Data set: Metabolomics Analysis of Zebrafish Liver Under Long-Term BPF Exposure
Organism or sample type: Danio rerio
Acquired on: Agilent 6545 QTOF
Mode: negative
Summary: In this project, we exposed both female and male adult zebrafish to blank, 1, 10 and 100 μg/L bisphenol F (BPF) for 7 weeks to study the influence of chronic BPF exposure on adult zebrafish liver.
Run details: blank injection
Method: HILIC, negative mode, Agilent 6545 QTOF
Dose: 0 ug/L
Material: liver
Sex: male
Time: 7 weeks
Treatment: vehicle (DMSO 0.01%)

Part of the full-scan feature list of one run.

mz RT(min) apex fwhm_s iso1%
491.0 0.36 2.9e2 16 -
95.0 0.44 3.5e2 7 -
119.0 0.56 1.2e4 6 -
311.1 0.61 7.4e2 5 -
270.9 0.61 5.7e2 4 -
261.9 0.61 5.6e2 5 -
240.9 0.61 4.9e2 6 -
101.0 0.61 3.6e2 12 -
157.1 0.63 5.3e2 8 -
279.9 0.63 3.4e2 10 -
87.0 0.68 4.1e2 9 -
173.0 0.68 2.9e2 14 -
293.2 0.69 4.4e2 10 -
171.0 0.71 7.2e2 19 -
89.0 0.73 3.4e2 13 -
173.0 0.74 3.4e3 17 11
143.1 0.74 4.5e2 12 -
396.9 0.74 2.9e2 12 -
83.0 0.76 6.6e2 20 -
169.1 0.78 6.6e2 18 -
104.0 0.79 2.1e3 23 -
89.0 0.79 7.9e2 19 -
115.1 0.79 5.5e2 14 -
143.1 0.79 4.8e2 8 -
256.2 0.79 3.3e2 8 -
208.9 0.81 8.1e2 16 -
336.9 0.83 1.5e3 16 -
154.9 0.83 6.1e2 16 -
414.9 0.83 3.9e2 14 -
136.0 0.83 3.8e2 21 -
101.0 0.83 3.8e2 12 -
335.9 0.83 3.6e2 13 -
258.9 0.84 5.6e2 17 -
343.1 0.84 5.1e2 15 -
210.9 0.84 3.7e2 15 -
865.5 0.91 4.7e4 5 41
509.3 0.91 1.8e4 5 25
499.2 0.91 1.0e3 6 -
485.1 0.91 9.4e2 6 -
513.2 0.91 6.5e2 4 -
489.3 0.92 3.0e3 7 29
298.9 0.92 2.9e3 5 -
337.2 0.92 8.1e2 5 -
747.5 0.92 6.0e2 11 -
397.2 0.92 4.1e2 4 -
311.2 0.94 1.7e4 5 15
325.2 0.94 1.4e4 6 16
339.2 0.94 8.3e3 6 17
265.1 0.94 6.6e3 6 13
297.2 0.94 5.7e3 6 14
309.2 0.94 1.4e3 9 -
279.2 0.94 1.3e3 7 -
353.2 0.94 8.4e2 6 -
101.1 0.94 3.3e2 8 -
321.2 0.96 5.5e3 6 14
473.3 0.96 5.2e3 8 26
719.5 0.96 7.0e2 5 -
315.1 0.96 6.2e2 6 -
535.3 0.96 5.3e2 7 -
388.2 0.96 4.3e2 6 -
239.1 0.96 3.1e2 7 -
255.2 0.97 1.0e5 3 17
283.3 0.97 9.7e4 3 13
327.2 0.97 2.2e4 6 18
605.4 0.97 7.3e3 5 31
362.2 0.97 1.7e3 6 -
911.6 0.97 8.9e2 6 -
311.3 0.97 7.0e2 5 -
269.2 0.97 5.7e2 8 -
885.6 0.99 2.0e4 6 37
883.5 0.99 1.3e4 6 41
834.5 0.99 1.1e4 5 40
281.2 0.99 1.0e4 6 16
279.2 0.99 6.3e3 6 18
806.5 0.99 4.7e3 6 38
301.2 0.99 3.0e3 6 22
881.5 0.99 1.7e3 6 47
303.2 0.99 1.5e3 6 -
857.5 0.99 1.2e3 5 53
305.2 0.99 1.2e3 8 -
909.5 0.99 1.1e3 6 43
907.5 0.99 7.1e2 4 -
454.2 0.99 5.9e2 5 -
832.5 0.99 5.8e2 4 -
855.5 0.99 5.6e2 5 -
271.2 0.99 4.3e2 5 -
861.5 0.99 3.8e2 4 -
249.0 1.01 4.1e4 29 -
429.4 1.01 1.0e4 5 29
227.2 1.01 1.4e3 7 -
129.1 1.01 1.1e3 7 -
301.2 1.01 9.7e2 5 -
378.2 1.01 8.6e2 5 -
253.2 1.01 7.8e2 5 -
712.3 1.01 6.8e2 6 -
297.2 1.01 6.0e2 6 -
241.2 1.01 6.0e2 5 -
684.3 1.01 5.7e2 6 -
740.3 1.01 5.2e2 9 -
127.1 1.01 5.0e2 7 -
201.1 1.01 3.8e2 5 -
299.3 1.01 3.8e2 6 -
93.0 1.01 3.1e2 29 -
697.3 1.02 1.1e4 5 30
790.5 1.02 5.4e3 7 42
681.3 1.02 7.4e2 5 -
242.2 1.02 6.5e2 6 -
768.4 1.02 3.7e2 12 -
293.2 1.04 7.6e4 7 11
762.5 1.04 8.1e3 7 40
788.5 1.04 1.4e3 7 44
336.3 1.04 1.3e3 7 -
269.1 1.04 8.4e2 8 -
746.5 1.04 8.3e2 8 -
309.2 1.04 8.3e2 9 -
205.2 1.04 7.9e2 5 -
736.5 1.04 7.7e2 7 50
766.5 1.04 7.5e2 8 41
236.1 1.04 7.5e2 6 -
535.5 1.04 7.5e2 6 -
786.5 1.04 7.0e2 7 56
816.6 1.04 5.8e2 10 -
536.5 1.04 4.7e2 5 -
776.5 1.04 3.7e2 5 -
938.6 1.06 2.4e3 9 58
199.2 1.06 8.9e2 7 -
221.2 1.06 6.5e2 8 -
960.6 1.06 6.1e2 9 70
143.1 1.06 4.7e2 11 -
738.5 1.06 4.7e2 8 -
866.6 1.07 6.3e4 8 40
892.6 1.07 6.2e3 8 44
852.6 1.07 3.3e3 9 39
890.6 1.07 2.9e3 9 49
894.6 1.07 2.7e3 8 43
912.5 1.07 1.2e3 10 57
880.6 1.07 1.1e3 9 46
515.3 1.07 9.0e2 8 -
804.6 1.07 8.4e2 10 42
848.6 1.07 6.3e2 12 44
920.6 1.07 5.6e2 9 -
878.6 1.07 5.5e2 10 -
876.6 1.07 5.0e2 9 -
932.6 1.07 4.7e2 8 56
826.6 1.07 4.0e2 6 -
820.6 1.09 8.5e3 8 37
840.5 1.09 5.6e3 8 42
818.6 1.09 4.8e3 9 39
850.6 1.09 3.9e3 9 47
842.6 1.09 2.3e3 8 34
844.6 1.09 1.2e3 9 45
846.6 1.09 1.0e3 9 41
864.5 1.09 7.9e2 10 59
802.6 1.09 5.4e2 8 -
836.6 1.09 3.5e2 5 -
824.5 1.11 5.9e2 9 50
882.6 1.11 5.1e2 9 -
794.6 1.11 4.5e2 7 -
171.1 1.12 2.6e3 8 -
226.2 1.12 5.9e2 6 -
125.9 1.12 5.8e2 15 -
87.0 1.12 5.7e2 24 -
966.0 1.12 3.0e2 12 -
157.1 1.14 1.4e4 6 8
123.9 1.14 7.9e2 21 -
239.1 1.14 3.9e2 20 -
143.1 1.16 7.4e2 5 -
873.7 1.16 3.6e2 6 -
381.2 1.17 4.2e2 13 -
531.3 1.19 3.2e4 7 20
763.6 1.19 4.2e3 7 38
498.3 1.21 5.8e2 5 -
113.0 1.22 2.6e3 6 -
143.1 1.22 2.0e3 6 -
69.0 1.22 4.2e2 5 -
524.3 1.24 1.6e3 5 -
214.0 1.24 6.7e2 13 -
220.1 1.24 5.3e2 4 -
173.0 1.24 3.0e2 6 -
584.4 1.26 2.6e3 4 -
480.3 1.26 2.4e3 4 -
628.3 1.26 2.3e3 5 -
619.3 1.26 2.0e3 4 -
556.3 1.27 3.2e4 4 19
91.0 1.27 1.0e4 44 6
103.0 1.27 3.7e3 5 -
582.3 1.27 3.2e3 5 -
540.3 1.27 2.0e3 4 -
599.3 1.27 1.8e3 4 -
237.1 1.27 1.6e3 12 28
129.1 1.27 9.6e2 5 -
75.0 1.27 5.6e2 43 -
242.1 1.29 4.3e3 4 -
115.1 1.29 1.5e3 5 -
171.0 1.29 1.4e3 5 -
213.1 1.29 7.4e2 6 -
101.1 1.29 5.8e2 19 -
311.1 1.31 1.3e3 10 -
173.0 1.31 5.0e2 11 -
89.0 1.32 1.8e3 7 -
215.1 1.32 7.0e2 10 -
296.1 1.32 5.1e2 5 -
95.0 1.34 1.7e4 69 -
84.0 1.34 2.7e3 15 -
169.1 1.34 1.1e3 12 -
171.0 1.34 1.0e3 16 -
97.0 1.34 6.5e2 13 -
352.3 1.34 5.9e2 37 -
229.1 1.34 5.8e2 9 -
184.1 1.34 5.6e2 11 -
140.1 1.34 5.1e2 9 -
128.0 1.34 3.0e2 9 -
154.9 1.36 1.2e3 15 -
339.2 1.36 9.2e2 18 -
173.0 1.37 6.3e3 14 10
208.9 1.37 1.0e3 20 -
343.1 1.37 8.7e2 11 -
485.1 1.37 7.2e2 24 -
705.3 1.39 9.1e2 14 42
232.9 1.39 8.8e2 12 -
513.2 1.39 4.3e2 20 -
210.9 1.41 5.0e2 21 -
526.3 1.41 3.0e2 16 -
474.8 1.50 3.2e2 7 -
560.9 1.52 5.8e2 21 -
499.2 1.54 6.8e2 22 -
414.9 1.54 3.9e2 10 -
75.0 1.57 3.4e2 6 -
109.0 1.57 2.9e2 9 -
284.3 1.59 3.1e2 6 -
171.0 1.60 9.2e2 16 -
157.1 1.60 5.2e2 37 -
115.1 1.62 6.9e2 27 -
136.0 1.64 6.3e2 6 -
339.9 1.65 1.6e3 30 -
337.9 1.67 4.3e3 44 23
325.2 1.67 1.8e3 35 21
276.9 1.67 5.2e2 11 -
426.8 1.67 3.1e2 9 -
311.2 1.69 2.0e3 30 -
101.0 1.69 8.4e2 13 -
105.9 1.69 3.7e2 34 -
213.1 1.70 8.3e2 8 -
265.1 1.70 4.2e2 13 -
820.6 1.70 3.8e2 8 -
866.5 1.72 6.8e2 13 54
203.9 1.72 4.7e2 11 -
250.0 1.74 1.1e3 20 -
293.2 1.74 6.9e2 19 -
256.1 1.74 5.2e2 20 -
885.5 1.74 4.8e2 15 -
150.0 1.74 3.5e2 21 -
173.0 1.74 3.5e2 23 -
166.1 1.75 9.8e3 13 7
97.0 1.75 6.0e2 27 -
205.9 1.75 4.3e2 10 -
312.2 1.77 4.8e2 34 -
239.1 1.77 4.8e2 19 -
834.5 1.77 3.9e2 8 -
763.6 1.77 3.6e2 6 -
257.9 1.77 3.5e2 11 -
531.3 1.79 7.3e3 7 25
114.9 1.79 4.4e3 13 -
113.0 1.79 1.4e3 15 -
258.9 1.79 1.3e3 13 -
297.2 1.79 8.9e2 31 -
199.0 1.79 8.2e2 12 -
238.1 1.79 6.4e2 14 -
249.0 1.80 9.6e4 17 -
116.9 1.80 2.4e3 13 -
183.0 1.80 9.6e2 16 -
106.0 1.80 4.2e2 42 -
242.0 1.82 6.6e3 5 12
198.0 1.82 5.1e2 5 -
966.0 1.82 3.7e2 16 -
556.3 1.84 1.7e4 4 -
125.0 1.84 5.2e3 4 -
237.1 1.84 3.4e3 5 20
129.0 1.84 1.1e3 5 -
248.1 1.84 7.9e2 4 -
241.1 1.84 4.7e2 4 -
514.3 1.85 4.0e3 4 -
101.1 1.85 2.7e3 5 -
619.3 1.85 2.7e3 4 -
599.3 1.85 2.7e3 4 -
524.3 1.85 1.3e3 4 -
115.1 1.85 1.2e3 5 -
547.3 1.85 6.9e2 4 -
91.0 1.87 9.6e3 128 5
121.0 1.89 1.0e3 8 -
256.2 1.89 4.0e2 9 -
411.1 1.90 3.7e2 42 -
89.0 1.90 3.5e2 5 -
101.1 1.92 3.9e2 15 -
134.0 1.95 3.7e3 7 -
97.0 1.95 6.7e2 28 -
81.0 1.95 5.3e2 8 -
256.2 1.97 3.2e2 11 -
77.0 1.99 9.7e2 143 -
280.1 1.99 5.5e2 10 -
335.9 1.99 3.8e2 42 -
311.2 2.00 9.7e2 12 -
169.1 2.00 5.3e2 15 -
115.1 2.05 6.2e2 21 -
89.0 2.05 4.8e2 52 -
498.3 2.07 4.1e2 7 -
143.1 2.09 5.8e2 37 -
123.9 2.09 4.6e2 56 -
293.1 2.10 6.2e2 4 -
157.1 2.10 5.5e2 44 -
234.1 2.12 3.9e3 11 9
145.0 2.12 1.5e3 10 -
408.0 2.12 1.0e3 11 -
485.1 2.12 4.5e2 45 -
499.2 2.12 4.1e2 42 -
210.9 2.12 3.8e2 41 -
208.9 2.15 8.2e2 45 -
256.2 2.17 3.9e2 15 -
232.9 2.20 5.6e2 46 -
85.0 2.20 5.1e2 13 -
101.0 2.20 3.7e2 7 -
111.0 2.22 1.4e3 8 -
311.2 2.22 9.9e2 29 -
87.0 2.22 6.9e2 28 -
83.0 2.23 1.3e3 13 -
111.0 2.23 6.5e2 6 -
173.0 2.25 3.6e3 45 -
85.0 2.25 5.4e2 12 -
154.9 2.27 6.8e2 47 -
175.0 2.27 3.1e2 26 -
106.0 2.28 4.4e2 41 -
966.0 2.28 3.1e2 48 -
256.2 2.30 3.8e2 18 -
101.0 2.30 3.4e2 11 -
137.0 2.32 4.9e2 9 -
97.0 2.33 5.7e2 6 -
293.1 2.35 3.6e2 4 -
238.1 2.37 3.2e2 18 -
97.0 2.38 5.1e2 7 -
186.1 2.40 5.7e2 10 -
103.0 2.40 4.9e2 15 -
256.2 2.40 4.7e2 15 -
185.0 2.40 3.7e2 7 -
174.0 2.42 4.4e2 40 -
106.0 2.42 3.5e2 14 -
115.1 2.43 5.5e2 11 -
265.1 2.43 2.9e2 7 -
343.1 2.45 4.1e2 41 -
338.9 2.45 3.3e2 41 -
175.0 2.45 3.1e2 8 -
293.1 2.47 4.3e2 6 -
101.0 2.47 3.8e2 26 -
474.8 2.48 4.7e2 38 -
414.9 2.50 4.9e2 42 -
396.9 2.50 4.7e2 39 -
101.0 2.50 3.9e2 30 -
336.9 2.53 1.7e3 45 -
293.2 2.53 4.3e2 15 -
150.0 2.62 3.1e2 10 -
143.1 2.65 5.2e2 10 -
236.0 2.67 2.0e3 14 -
256.2 2.67 3.6e2 8 -
339.9 2.67 3.5e2 5 -
313.9 2.68 3.4e2 9 -
273.1 2.70 5.7e2 8 -
97.0 2.70 5.1e2 23 -
147.0 2.70 4.1e2 5 -
87.0 2.72 5.0e2 89 -
75.0 2.73 6.0e2 128 -
89.0 2.77 3.5e2 10 -
157.1 2.81 4.9e2 24 -
89.0 2.83 1.2e3 7 -
293.1 2.83 3.7e2 13 -
134.0 2.85 1.3e3 14 -
256.2 2.86 3.9e2 14 -
284.3 2.90 3.7e2 90 -
149.0 2.91 5.6e2 20 -
221.0 2.93 4.3e3 16 8
89.0 2.93 1.8e3 13 -
263.0 2.93 1.0e3 11 -
395.0 2.93 1.0e3 15 -
71.0 2.93 4.1e2 15 -
91.0 2.95 1.3e3 10 -
115.1 2.95 6.9e2 32 -
256.2 2.95 3.6e2 9 -
117.0 2.96 2.5e3 16 -
97.0 2.98 6.3e2 11 -
311.2 3.00 9.0e2 6 -
166.0 3.01 3.6e3 15 -
143.1 3.01 5.6e2 12 -
157.1 3.01 4.5e2 4 -
101.0 3.03 4.2e2 17 -
265.1 3.03 3.3e2 10 -
293.1 3.05 4.3e2 8 -
183.0 3.05 3.1e2 28 -
115.1 3.06 6.0e2 51 -
297.2 3.06 5.0e2 103 -
311.2 3.08 8.6e2 6 -
173.0 3.08 3.4e2 9 -
143.1 3.11 5.1e2 14 -
